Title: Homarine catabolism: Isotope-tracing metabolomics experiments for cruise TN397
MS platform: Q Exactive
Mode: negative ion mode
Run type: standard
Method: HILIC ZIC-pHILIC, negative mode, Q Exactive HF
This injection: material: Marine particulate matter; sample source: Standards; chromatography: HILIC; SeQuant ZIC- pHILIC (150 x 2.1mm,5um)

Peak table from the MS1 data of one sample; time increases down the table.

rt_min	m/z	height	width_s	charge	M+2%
21.43	119.0479	4.5e4	14	-	-
21.46	93.0335	4.5e5	272	-	-
21.46	100.0394	2.0e5	244	-	-
21.46	84.0080	1.9e5	57	-	-
21.46	122.0714	5.3e4	77	-	-
21.46	241.0847	4.7e4	18	-	-
21.48	230.1048	5.9e4	26	-	-
21.48	170.0467	5.3e4	32	-	-
21.48	246.1000	4.7e4	7	-	-
21.49	125.0711	5.5e4	89	-	-
21.49	243.1002	5.4e4	18	-	-
21.49	139.0141	4.1e4	17	-	-
21.49	163.0508	4.0e4	18	-	-
21.51	174.0417	5.5e4	6	-	-
21.51	137.0711	4.9e4	42	-	-
21.51	103.0291	4.8e4	27	-	-
21.51	110.0370	4.3e4	25	-	-
21.52	156.9424	4.4e4	25	-	-
21.54	76.9902	4.5e5	79	-	-
21.56	61.0042	9.4e4	11	-	-
21.56	176.0824	7.0e4	10	-	-
21.56	83.0321	5.6e4	11	-	-
21.56	96.0318	4.1e4	14	-	-
21.57	99.0441	5.1e4	55	-	-
21.59	117.0200	1.1e5	11	-	-
21.59	155.0356	7.7e4	54	-	-
21.59	215.0937	6.0e4	10	-	-
21.59	220.0838	5.9e4	15	-	-
21.59	119.0435	5.8e4	12	-	-
21.59	219.0885	5.7e4	31	-	-
21.59	226.0736	5.5e4	74	-	-
21.59	69.0163	5.3e4	6	-	-
21.59	146.0464	5.0e4	25	-	-
21.59	167.0456	4.2e4	17	-	-
21.60	108.0193	4.9e5	25	-	-
21.60	107.0434	4.3e5	67	-	-
21.60	61.0270	8.6e4	9	-	-
21.60	147.0557	7.9e4	31	-	-
21.60	96.0443	7.6e4	14	-	-
21.60	136.0144	4.8e4	16	-	-
21.60	149.0825	4.3e4	23	-	-
21.60	145.0400	4.2e4	13	-	-
21.62	214.0806	7.2e4	26	-	-
21.63	96.9763	5.1e4	6	-	-
21.63	164.0572	5.1e4	8	-	-
21.63	256.9470	4.5e4	7	-	-
21.65	110.0237	1.2e5	6	-	-
21.66	116.9276	4.2e5	18	-	-
21.66	207.0886	5.6e4	9	-	-
21.66	135.0385	5.2e4	20	-	-
21.66	228.0698	5.0e4	9	-	-
21.69	61.0170	1.3e5	5	-	-
21.69	93.0196	5.5e4	47	-	-
21.69	124.0588	5.3e4	21	-	-
21.69	255.1002	5.0e4	22	-	-
21.69	189.0415	4.2e4	21	-	-
21.69	82.9599	4.0e4	8	-	-
21.71	131.0435	4.9e4	24	-	-
21.72	61.0016	2.2e5	23	-	-
21.72	109.9410	7.1e4	79	-	-
21.74	91.0390	5.0e4	18	-	-
21.75	87.0441	4.0e5	264	-	-
21.75	133.0398	2.8e5	105	-	-
21.75	170.0467	5.5e4	5	-	-
21.75	153.0662	4.7e4	7	-	-
21.77	207.9531	5.7e4	8	-	-
21.77	115.0058	5.5e4	13	-	-
21.77	208.9498	5.3e4	12	-	-
21.79	80.9158	5.7e4	25	-	-
21.79	61.0369	4.8e4	5	-	-
21.80	61.0039	8.8e4	35	-	-
21.80	194.9055	6.4e4	15	-	-
21.80	136.0144	4.5e4	14	-	-
21.80	100.9982	4.5e4	6	-	-
21.85	135.9443	3.7e5	90	-	-
21.85	107.0369	7.8e4	14	-	-
21.85	92.0260	5.8e4	9	-	-
21.85	157.0115	5.4e4	20	-	-
21.86	61.0271	1.2e5	17	-	-
21.86	181.0728	5.1e4	27	-	-
21.88	146.0464	6.5e4	14	-	-
21.88	137.0711	5.3e4	9	-	-
21.89	69.0163	6.8e4	18	-	-
21.89	112.0030	5.5e4	23	-	-
21.89	218.0682	5.4e4	18	-	-
21.89	243.0999	4.6e4	13	-	-
21.91	225.0893	8.0e4	40	-	-
21.91	164.0653	5.8e4	11	-	-
21.91	119.0435	4.3e4	10	-	-
21.91	239.1056	4.3e4	21	-	-
21.92	156.0408	5.2e4	6	-	-
21.94	169.0514	8.8e4	11	-	-
21.95	143.0706	5.8e4	48	-	-
21.97	199.0623	1.1e5	6	-	-
21.97	148.0621	7.6e4	30	-	-
21.97	88.0393	4.6e4	28	-	-
21.97	188.0939	4.1e4	6	-	-
21.97	230.0683	4.1e4	6	-	-
21.99	214.0805	8.2e4	47	-	-
21.99	115.0059	5.5e4	26	-	-
21.99	229.0844	4.9e4	10	-	-
21.99	163.0507	4.1e4	6	-	-
22.00	116.9276	4.5e5	58	-	-
22.00	137.9397	1.6e5	66	-	-
22.02	132.0387	4.7e4	21	-	-
22.03	152.0823	4.9e4	7	-	-
22.05	204.0888	7.2e4	64	-	-
22.05	199.0736	6.6e4	36	-	-
22.05	153.0663	5.4e4	11	-	-
22.06	208.9498	5.9e4	41	-	-
22.06	76.9689	5.6e4	15	-	-
22.06	205.1596	5.2e4	31	-	-
22.08	61.0360	1.1e5	66	-	-
22.08	61.0271	1.0e5	22	-	-
22.08	99.0553	6.5e4	96	-	-
22.08	96.9764	5.3e4	6	-	-
22.08	250.9220	4.0e4	9	-	-
22.11	237.0894	4.4e4	8	-	-
22.12	156.9424	4.3e4	8	-	-
22.14	92.0260	5.5e4	8	-	-
22.14	68.0243	4.5e4	8	-	-
22.14	144.9746	4.4e4	13	-	-
22.15	211.0736	6.1e4	13	-	-
22.17	114.0551	6.7e4	23	-	-
22.17	218.0682	6.1e4	23	-	-
22.17	222.9299	4.1e4	6	-	-
22.18	134.0545	4.2e4	14	-	-
22.18	124.0142	4.0e4	6	-	-
22.20	256.9467	5.0e4	12	-	-
22.20	100.9982	4.4e4	18	-	-
22.22	158.0717	6.7e4	39	-	-
22.22	207.0886	5.7e4	58	-	-
22.22	153.0662	5.6e4	10	-	-
22.22	163.0507	5.2e4	7	-	-
22.22	144.9910	5.1e4	17	-	-
22.22	91.0121	4.8e4	21	-	-
22.22	137.0712	4.4e4	12	-	-
22.22	91.0390	4.2e4	10	-	-
22.22	77.0134	4.2e4	12	-	-
22.23	144.0195	4.7e4	29	-	-
22.23	172.0704	4.2e4	7	-	-
22.25	61.0043	7.1e4	20	-	-
22.25	82.0481	4.9e4	22	-	-
22.25	139.0140	4.3e4	10	-	-
22.26	61.0169	1.3e5	6	-	-
22.26	117.0200	1.1e5	8	-	-
22.26	92.0260	5.7e4	4	-	-
22.28	213.0891	6.2e4	9	-	-
22.29	61.0271	1.1e5	27	-	-
22.31	158.0546	5.4e4	8	-	-
22.31	78.9178	5.3e4	6	-	-
22.31	80.9158	4.9e4	13	-	-
22.32	68.0243	4.5e4	6	-	-
22.32	131.0435	4.4e4	18	-	-
22.34	94.9632	7.6e4	67	-	-
22.35	172.0703	4.8e4	6	-	-
22.35	88.0394	4.5e4	17	-	-
22.35	178.0730	4.5e4	42	-	-
22.37	61.0088	7.4e4	23	-	-
22.37	230.1049	4.7e4	16	-	-
22.37	243.1001	4.5e4	20	-	-
22.39	108.0193	4.8e5	44	-	-
22.39	194.0568	5.7e4	21	-	-
22.39	124.0143	5.1e4	9	-	-
22.39	123.0666	4.1e4	21	-	-
22.40	225.0893	5.7e4	54	-	-
22.40	182.0467	4.3e4	22	-	-
22.42	219.0885	6.1e4	30	-	-
22.42	182.0566	5.5e4	16	-	-
22.42	108.0274	4.9e4	4	-	-
22.42	156.9425	4.5e4	15	-	-
22.43	61.0052	6.3e4	7	-	-
22.43	82.9599	5.7e4	68	-	-
22.43	91.0390	4.0e4	22	-	-
22.45	83.0321	6.7e4	19	-	-
22.46	164.0653	5.4e4	48	-	-
22.46	157.0862	4.6e4	11	-	-
22.46	96.0274	4.4e4	9	-	-
22.49	61.0012	4.9e5	18	-	-
22.49	122.0714	5.9e4	40	-	-
22.49	170.0467	5.8e4	28	-	-
22.49	192.0776	4.9e4	9	-	-
22.51	226.0735	5.2e4	22	-	-
22.54	241.0846	4.6e4	16	-	-
22.54	131.0435	4.0e4	11	-	-
22.55	199.1703	4.3e4	7	-	-
22.57	97.0397	5.0e5	31	-	-
22.57	213.0737	6.9e4	12	-	-
22.57	220.0838	4.1e4	30	-	-
22.60	61.0082	6.2e4	8	-	-
22.60	93.0197	5.1e4	8	-	-
22.62	137.0712	4.5e4	22	-	-
22.63	143.0706	5.5e4	30	-	-
22.63	157.0117	5.0e4	12	-	-
22.65	119.0435	5.2e4	18	-	-
22.66	176.0655	4.9e4	22	-	-
22.69	103.0291	4.2e4	11	-	-
22.71	207.9531	5.0e4	31	-	-
22.74	107.0369	9.5e4	5	-	-
22.74	96.0274	5.1e4	7	-	-
